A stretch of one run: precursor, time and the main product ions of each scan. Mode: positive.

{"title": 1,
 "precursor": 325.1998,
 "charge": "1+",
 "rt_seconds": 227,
 "x": [83.049, 93.070, 95.085, 99.044, 109.065, 123.080, 125.096, 289.178, 307.189, 325.196],
 "h": [31, 32, 34, 41, 38, 35, 40, 31, 34, 100]}

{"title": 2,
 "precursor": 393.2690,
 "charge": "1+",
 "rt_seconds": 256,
 "x": [93.070, 99.044, 107.085, 109.065, 123.080, 125.096, 127.112, 149.096, 163.112, 393.263],
 "h": [65, 60, 80, 68, 58, 89, 68, 57, 62, 100]}

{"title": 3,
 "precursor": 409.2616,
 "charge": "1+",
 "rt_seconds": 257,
 "x": [83.049, 85.065, 93.070, 95.085, 99.044, 107.086, 109.065, 123.080, 125.096, 409.256],
 "h": [14, 14, 15, 14, 18, 18, 16, 15, 18, 100]}

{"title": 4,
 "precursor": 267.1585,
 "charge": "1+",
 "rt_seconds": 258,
 "x": [81.070, 99.044, 107.085, 109.065, 121.101, 123.080, 191.106, 209.117, 249.148, 267.157],
 "h": [16, 16, 17, 16, 16, 15, 20, 54, 22, 100]}

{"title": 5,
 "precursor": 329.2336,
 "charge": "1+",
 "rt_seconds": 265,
 "x": [81.070, 85.065, 93.070, 95.049, 95.085, 105.070, 107.085, 131.085, 149.096, 159.117],
 "h": [79, 75, 99, 73, 100, 77, 79, 64, 65, 70]}

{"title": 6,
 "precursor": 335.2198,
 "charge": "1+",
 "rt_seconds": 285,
 "x": [85.065, 93.070, 95.085, 105.070, 107.085, 123.080, 125.096, 151.111, 317.210, 335.219],
 "h": [21, 24, 23, 19, 23, 27, 27, 24, 23, 100]}

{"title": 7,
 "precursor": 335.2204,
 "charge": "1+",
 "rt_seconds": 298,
 "x": [85.065, 93.070, 95.085, 107.085, 111.080, 123.080, 125.096, 151.112, 317.211, 335.219],
 "h": [22, 21, 21, 24, 20, 22, 33, 20, 28, 100]}

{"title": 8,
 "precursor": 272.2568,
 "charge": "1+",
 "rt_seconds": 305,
 "x": [100.076, 211.205, 230.248, 231.251, 272.258],
 "h": [27, 10, 16, 100, 31]}

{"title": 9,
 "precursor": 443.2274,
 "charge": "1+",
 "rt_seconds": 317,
 "x": [81.070, 93.070, 95.085, 107.086, 109.101, 172.942, 190.953, 379.146, 399.169, 443.231],
 "h": [7, 7, 8, 10, 7, 10, 10, 7, 7, 100]}

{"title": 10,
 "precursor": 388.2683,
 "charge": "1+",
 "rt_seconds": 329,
 "x": [81.070, 83.086, 91.054, 93.070, 95.049, 95.085, 101.060, 107.085, 111.081, 125.096],
 "h": [13, 7, 32, 100, 19, 9, 8, 9, 14, 7]}

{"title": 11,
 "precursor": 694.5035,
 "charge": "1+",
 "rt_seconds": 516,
 "x": [327.078, 383.141, 439.203, 495.266, 551.328, 607.391, 663.454],
 "h": [11, 28, 60, 100, 35, 19, 15]}

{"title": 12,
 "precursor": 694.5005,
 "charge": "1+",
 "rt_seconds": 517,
 "x": [327.078, 383.140, 439.203, 495.266, 551.329, 607.391, 663.453],
 "h": [11, 28, 50, 100, 46, 36, 24]}

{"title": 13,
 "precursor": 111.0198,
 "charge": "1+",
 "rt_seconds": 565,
 "x": [88.004, 93.071, 97.009, 106.015],
 "h": [100, 4, 77, 5]}

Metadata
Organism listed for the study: Homo sapiens
MS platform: Q Exactive
Study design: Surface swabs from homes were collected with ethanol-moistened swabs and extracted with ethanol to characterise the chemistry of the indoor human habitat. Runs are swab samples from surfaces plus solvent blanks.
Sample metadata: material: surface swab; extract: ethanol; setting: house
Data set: Homechem LCMS data
